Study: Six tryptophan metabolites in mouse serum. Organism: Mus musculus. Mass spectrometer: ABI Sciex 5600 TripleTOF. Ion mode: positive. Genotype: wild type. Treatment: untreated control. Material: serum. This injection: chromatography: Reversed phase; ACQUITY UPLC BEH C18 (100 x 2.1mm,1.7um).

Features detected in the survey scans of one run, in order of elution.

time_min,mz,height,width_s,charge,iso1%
8.55,171.1006,7.1e2,12,-,-
8.55,293.2077,4.9e2,12,-,-
8.55,462.2640,4.5e2,14,-,-
8.55,329.1896,4.5e2,14,-,-
8.55,184.0565,4.0e2,31,-,-
8.55,614.2969,3.7e2,12,-,-
8.55,353.1908,3.7e2,26,-,-
8.55,423.1943,3.6e2,14,-,-
8.55,95.0863,3.5e2,24,-,-
8.55,295.2228,3.2e2,29,-,-
8.55,311.2202,2.9e2,17,-,-
8.55,355.1331,2.9e2,14,-,-
8.55,259.0864,2.9e2,24,-,-
8.55,200.1271,2.8e2,10,-,-
8.55,231.0972,2.3e2,48,-,-
8.55,116.0697,2.1e2,33,-,-
8.55,140.9942,2.0e2,14,-,-
8.55,313.9020,1.9e2,17,-,-
8.55,329.1562,1.8e2,14,-,-
8.59,417.1612,3.6e3,14,1,22
8.59,283.1505,1.4e3,10,-,-
8.59,184.1140,1.3e3,7,-,-
8.59,225.1465,1.2e3,10,-,-
8.59,305.1328,7.9e2,31,-,-
8.59,193.1201,7.5e2,114,-,-
8.59,249.1078,5.9e2,14,-,-
8.59,385.2150,5.7e2,12,-,-
8.59,341.1914,5.5e2,10,-,-
8.59,392.2828,5.3e2,14,-,-
8.59,343.1650,4.5e2,24,-,-
8.59,383.1994,3.9e2,19,-,-
8.59,493.2894,3.9e2,14,-,-
8.59,368.2136,3.8e2,12,-,-
8.59,339.1386,3.5e2,19,-,-
8.59,337.2315,3.3e2,55,-,-
8.59,634.3300,3.3e2,26,-,-
8.59,305.1677,3.2e2,62,-,-
8.59,131.9289,3.2e2,176,-,-
8.59,319.1121,2.5e2,17,-,-
8.59,335.1800,2.3e2,26,-,-
8.59,265.1057,2.2e2,14,-,-
8.59,212.1343,1.4e2,17,-,-
8.75,243.1556,3.3e2,21,-,-
8.75,207.0991,1.6e2,12,-,-
8.79,459.2538,2.5e3,7,-,-
8.79,295.1496,1.4e3,12,-,-
8.79,413.1760,5.7e2,10,-,-
8.79,122.0956,5.7e2,181,-,-
8.79,177.0897,4.4e2,21,-,-
8.79,243.0978,4.1e2,21,-,-
8.79,84.9944,4.0e2,31,-,-
8.79,351.1722,3.5e2,24,-,-
8.79,183.1367,3.0e2,7,-,-
8.79,145.9538,2.9e2,36,-,-
8.79,301.1400,2.8e2,26,-,-
8.79,69.9935,2.7e2,95,-,-
8.79,287.1215,2.7e2,26,-,-
8.79,97.9683,2.6e2,147,-,-
8.79,359.2045,2.5e2,26,-,-
8.79,307.0854,2.5e2,21,-,-
8.79,253.1762,2.4e2,45,-,-
8.79,134.0801,2.0e2,45,-,-
8.83,608.3163,3.8e3,14,1,12
8.83,526.2836,2.8e3,14,-,-
8.83,790.4235,1.5e3,10,-,-
8.83,350.0637,5.0e2,10,-,-
8.83,169.1216,3.6e2,33,-,-
8.87,209.1149,9.2e2,21,-,-
8.87,439.1434,8.3e2,31,-,-
8.87,84.9594,4.0e2,183,-,-
8.87,82.9965,3.3e2,337,-,-
8.87,273.1677,2.7e2,19,-,-
8.87,333.1997,2.5e2,43,-,-
8.87,215.1246,1.8e2,31,-,-
8.91,480.2730,2.3e3,12,1,27
8.91,538.2752,1.9e3,12,1,44
8.91,516.2946,1.9e3,10,-,-
8.91,498.2834,1.0e3,52,-,-
8.91,462.2657,9.3e2,17,-,-
8.91,365.1950,8.2e2,24,-,-
8.91,339.1450,5.6e2,17,-,-
8.91,285.1655,5.0e2,43,-,-
8.91,55.0084,3.4e2,176,-,-
8.91,425.2100,3.1e2,21,-,-
8.91,239.0877,2.9e2,33,-,-
8.91,307.1157,2.9e2,19,-,-
8.91,100.9568,2.8e2,19,-,-
8.91,584.2784,2.5e2,33,-,-
8.91,373.2120,1.9e2,26,-,-
8.91,397.2160,1.5e2,24,-,-
8.95,351.2099,6.6e2,12,-,-
8.95,265.1762,6.5e2,29,-,-
8.95,293.1328,5.3e2,43,-,-
8.95,355.1699,5.2e2,12,-,-
8.95,351.1779,4.9e2,12,-,-
8.95,252.1555,4.3e2,31,-,-
8.95,650.3595,4.2e2,29,-,-
8.95,371.1018,4.0e2,31,-,-
8.95,566.2612,3.6e2,14,-,-
8.95,606.3272,3.3e2,19,-,-
8.95,61.0078,3.3e2,135,-,-
8.95,363.1729,2.7e2,38,-,-
8.95,184.0578,2.5e2,26,-,-
8.95,582.2595,2.5e2,21,-,-
8.99,277.1398,6.6e2,12,-,-
8.99,708.3937,5.5e2,17,-,-
8.99,249.1455,5.3e2,33,-,-
8.99,423.1975,4.8e2,24,-,-
8.99,381.1845,4.7e2,21,-,-
8.99,399.1990,3.9e2,21,-,-
8.99,392.2876,3.9e2,19,-,-
8.99,128.9536,3.7e2,29,-,-
8.99,115.9628,3.4e2,121,-,-
8.99,345.1645,3.1e2,33,-,-
8.99,53.8446,2.5e2,7,-,-
8.99,96.9602,2.2e2,107,-,-
8.99,137.9634,2.0e2,83,-,-
9.03,688.3648,9.0e2,12,-,-
9.11,606.3358,3.7e2,12,-,-
9.11,287.1234,3.5e2,12,-,-
9.11,985.5267,3.0e2,14,-,-
9.11,255.1177,2.8e2,24,-,-
9.11,502.2833,2.4e2,24,-,-
9.11,231.0979,1.9e2,17,-,-
9.15,315.1756,1.4e3,14,1,17
9.15,371.2540,8.8e2,10,-,-
9.15,158.9605,8.7e2,204,-,-
9.15,389.2638,8.4e2,12,-,-
9.15,267.1555,8.0e2,121,-,-
9.15,367.1701,7.0e2,10,-,-
9.15,349.1961,6.3e2,133,-,-
9.15,335.2185,6.1e2,29,-,-
9.15,279.1197,4.7e2,33,-,-
9.15,263.1616,4.0e2,33,-,-
9.15,182.9605,3.7e2,176,-,-
9.15,213.1465,3.4e2,21,-,-
9.15,227.1636,3.4e2,38,-,-
9.15,261.1081,3.1e2,14,-,-
9.15,648.3407,3.0e2,52,-,-
9.15,133.9278,3.0e2,147,-,-
9.15,324.1832,3.0e2,12,-,-
9.15,778.4266,2.9e2,14,-,-
9.15,313.1061,2.9e2,14,-,-
9.15,186.2230,2.9e2,12,-,-
9.15,85.9407,2.8e2,133,-,-
9.15,353.1915,2.7e2,14,-,-
9.15,165.1256,2.5e2,24,-,-
9.15,372.2631,2.0e2,19,-,-
9.15,138.9761,2.0e2,48,-,-
9.15,150.1263,1.8e2,21,-,-
9.19,875.0988,7.6e2,17,-,-
9.19,281.1346,5.5e2,183,-,-
9.19,384.2070,1.6e2,31,-,-
9.23,281.1703,2.2e3,10,1,17
9.23,874.9747,1.0e3,14,-,-
9.23,241.1780,1.0e3,19,-,-
9.23,777.8671,8.7e2,7,-,-
9.23,777.9796,8.0e2,12,-,-
9.23,875.2242,7.5e2,14,-,-
9.23,223.1675,6.2e2,17,-,-
9.23,874.8517,6.1e2,14,-,-
9.23,778.0874,5.8e2,12,-,-
9.23,778.1988,4.3e2,14,-,-
9.23,999.6855,3.5e2,12,-,-
9.27,854.0891,3.7e3,12,-,-
9.27,853.9622,3.2e3,14,-,-
9.27,853.8375,3.0e3,12,2,63
9.27,854.2132,2.9e3,12,-,-
9.27,975.9558,2.6e3,12,-,-
9.27,759.3011,2.5e3,14,-,-
9.27,759.1895,2.3e3,12,3,76
9.27,975.8125,2.3e3,10,-,-
9.27,287.1743,2.0e3,7,-,-
9.27,976.0998,2.0e3,12,-,-
9.27,759.0808,1.8e3,10,3,120
9.27,853.7145,1.7e3,12,-,-
9.27,976.2438,1.3e3,12,-,-
9.27,854.4643,1.2e3,12,-,-
9.27,975.5257,1.1e3,10,1,52
9.27,758.9670,9.7e2,14,-,-
9.27,683.4753,8.9e2,12,-,-
9.27,683.3726,7.9e2,12,-,-
9.27,759.6350,7.8e2,12,-,-
9.27,976.3860,7.3e2,10,-,-
9.27,683.2707,5.8e2,12,-,-
9.27,327.1387,3.4e2,14,-,-
9.27,303.1524,2.3e2,21,-,-
9.31,975.6742,1.8e3,14,-,-
9.31,683.5721,7.2e2,14,-,-
9.31,385.2196,2.9e2,26,-,-
9.35,762.4124,6.1e2,10,-,-
9.35,636.3441,5.1e2,24,-,-
9.35,315.1352,4.9e2,24,-,-
9.35,271.1494,4.2e2,81,-,-
9.35,236.1642,3.9e2,7,-,-
9.35,339.1747,3.8e2,43,-,-
9.35,407.1993,3.6e2,21,-,-
9.35,337.2306,3.4e2,21,-,-
9.35,194.1187,2.9e2,62,-,-
9.35,179.1414,2.2e2,26,-,-
